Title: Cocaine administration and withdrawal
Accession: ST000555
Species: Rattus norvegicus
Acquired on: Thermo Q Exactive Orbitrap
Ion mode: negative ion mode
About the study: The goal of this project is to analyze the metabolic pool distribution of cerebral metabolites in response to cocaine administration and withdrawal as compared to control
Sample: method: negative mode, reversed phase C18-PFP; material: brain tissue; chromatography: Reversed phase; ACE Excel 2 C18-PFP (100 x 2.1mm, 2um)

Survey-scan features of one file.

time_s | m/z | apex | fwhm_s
89 | 289.1 | 8.3e3 | 3
89 | 629.0 | 6.4e3 | 3
90 | 216.0 | 3.1e4 | 2
90 | 622.0 | 2.4e4 | 1
90 | 206.1 | 2.2e4 | 2
90 | 419.2 | 8.7e3 | 2
90 | 301.2 | 8.0e3 | 2
90 | 475.2 | 7.8e3 | 2
90 | 689.0 | 6.8e3 | 1
90 | 848.9 | 6.6e3 | 2
90 | 302.1 | 1.9e4 | 2
90 | 259.1 | 1.5e4 | 2
90 | 229.2 | 7.4e3 | 2
90 | 371.1 | 5.9e3 | 3
91 | 476.2 | 3.1e4 | 2
91 | 257.0 | 2.8e4 | 2
91 | 274.1 | 2.2e4 | 2
91 | 679.9 | 2.0e4 | 3
91 | 503.1 | 9.0e3 | 2
91 | 305.2 | 7.2e3 | 2
91 | 385.2 | 6.1e3 | 2
91 | 755.9 | 5.8e3 | 2
91 | 451.1 | 1.5e4 | 2
91 | 973.0 | 8.9e3 | 3
91 | 228.2 | 5.8e3 | 3
92 | 681.0 | 3.4e4 | 2
92 | 567.2 | 3.2e4 | 2
92 | 835.0 | 3.0e4 | 2
92 | 736.1 | 1.8e4 | 2
92 | 279.2 | 8.4e3 | 2
92 | 606.2 | 7.0e3 | 2
92 | 135.0 | 3.7e4 | 2
92 | 330.1 | 3.0e4 | 2
92 | 551.0 | 2.9e4 | 3
92 | 444.2 | 2.2e4 | 2
92 | 712.0 | 1.5e4 | 2
92 | 251.0 | 1.4e4 | 2
92 | 810.7 | 1.3e4 | 2
93 | 744.6 | 8.2e3 | 3
93 | 312.9 | 6.9e3 | 1
